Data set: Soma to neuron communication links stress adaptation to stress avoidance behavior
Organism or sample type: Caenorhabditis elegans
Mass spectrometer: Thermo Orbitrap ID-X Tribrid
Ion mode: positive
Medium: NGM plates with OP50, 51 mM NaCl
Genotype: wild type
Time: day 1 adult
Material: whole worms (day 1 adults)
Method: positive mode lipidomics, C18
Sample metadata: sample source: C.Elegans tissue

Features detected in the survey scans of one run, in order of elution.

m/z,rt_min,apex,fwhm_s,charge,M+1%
776.6767,19.30,9.7e5,9,-,-
900.7650,19.30,7.0e5,9,1,74
753.5999,19.30,2.6e5,11,-,-
818.7232,19.30,2.3e5,12,1,51
719.5947,19.32,1.6e6,6,-,-
738.6606,19.32,1.2e6,12,1,55
676.6239,19.32,3.9e5,8,-,-
715.5861,19.32,3.4e5,6,-,-
698.6158,19.32,2.9e5,8,-,-
636.6290,19.32,2.6e5,6,-,-
952.7963,19.32,1.7e5,9,1,66
755.6658,19.35,1.5e6,6,1,57
798.7334,19.35,1.5e6,6,1,57
992.7703,19.35,1.1e6,6,1,76
780.7076,19.35,5.2e5,9,1,48
698.6318,19.35,4.6e5,8,-,-
684.6137,19.35,4.0e5,6,-,-
770.7020,19.35,3.9e5,6,-,-
852.7649,19.35,3.2e5,12,-,-
813.6798,19.35,2.8e5,9,1,74
990.7549,19.35,2.3e5,14,-,-
808.7029,19.35,1.6e5,9,-,-
824.6762,19.38,1.1e6,8,1,58
676.6599,19.38,8.2e5,6,1,41
862.7489,19.38,7.3e5,14,1,69
852.7068,19.38,3.7e5,6,-,-
956.8274,19.38,3.0e5,12,-,-
1008.8002,19.38,2.0e5,11,-,-
891.7256,19.38,1.8e5,15,-,-
926.7234,19.40,1.1e6,6,1,66
928.7962,19.40,8.7e5,12,1,66
928.7375,19.40,8.3e5,6,1,52
919.8152,19.40,5.0e5,9,-,-
938.7802,19.40,2.8e5,21,1,68
784.7529,19.40,1.8e5,9,-,-
895.7359,19.40,1.6e5,9,-,-
662.6447,19.43,1.9e6,6,1,45
732.7226,19.43,1.1e6,8,1,53
700.6601,19.43,6.3e5,8,-,-
388.2694,19.43,5.7e5,104,1,19
746.7382,19.43,5.5e5,8,1,47
701.6637,19.43,5.3e5,5,-,-
690.6762,19.43,5.2e5,11,-,-
691.6795,19.43,4.2e5,8,-,-
770.7390,19.43,4.0e5,8,1,47
450.3061,19.43,3.8e5,99,-,-
867.7056,19.43,3.1e5,9,-,-
645.6176,19.43,3.0e5,6,1,55
728.6908,19.43,2.9e5,8,1,52
812.7336,19.43,2.7e5,9,-,-
849.7369,19.43,2.4e5,32,-,-
548.3794,19.43,2.3e5,15,-,-
703.6708,19.43,2.3e5,6,-,-
870.6954,19.43,2.3e5,8,-,-
372.2744,19.43,2.2e5,133,-,-
659.5134,19.43,1.6e5,32,-,-
490.3010,19.43,1.6e5,173,-,-
404.3006,19.43,1.5e5,30,-,-
896.7488,19.45,1.9e6,6,1,69
868.7172,19.45,1.3e6,6,1,65
786.6605,19.45,6.9e5,27,1,55
855.7068,19.45,5.5e5,6,-,-
504.3167,19.45,2.9e5,20,-,-
833.5858,19.45,2.6e5,6,1,69
344.2431,19.45,2.4e5,79,-,-
492.3165,19.45,1.9e5,154,-,-
342.2275,19.45,1.7e5,12,-,-
480.3166,19.45,1.7e5,102,-,-
652.6602,19.48,1.2e6,8,1,59
850.6915,19.48,9.7e5,14,1,62
914.7803,19.48,6.8e5,15,1,83
664.6242,19.48,5.5e5,8,1,34
1032.7990,19.48,3.4e5,6,-,-
838.7484,19.48,3.2e5,9,1,58
692.6550,19.50,2.5e5,6,-,-
734.7018,19.50,1.9e5,6,-,-
664.6603,19.53,1.9e6,9,1,54
696.6868,19.53,4.2e5,8,-,-
952.7389,19.53,3.7e5,5,1,82
844.6782,19.53,3.6e5,6,1,59
774.6606,19.55,1.1e6,26,1,58
813.6799,19.55,1.0e6,8,-,-
822.7180,19.55,2.8e5,12,1,41
748.6447,19.58,2.0e6,8,1,49
839.6951,19.58,1.4e6,8,-,-
741.6003,19.58,7.1e5,8,1,52
698.6292,19.58,6.5e5,8,1,59
893.6622,19.58,4.0e5,9,-,-
702.6396,19.58,3.2e5,8,1,48
851.7525,19.58,3.0e5,11,-,-
881.6620,19.58,1.8e5,9,-,-
909.7515,19.58,1.8e5,9,-,-
718.6707,19.60,1.8e6,8,1,51
760.7176,19.60,1.6e6,8,1,50
650.6446,19.60,1.4e6,6,1,51
806.7232,19.60,1.4e6,8,1,62
720.7227,19.60,9.7e5,6,1,54
774.7331,19.60,6.5e5,6,-,-
633.6180,19.60,5.7e5,5,-,-
734.7381,19.60,5.3e5,6,-,-
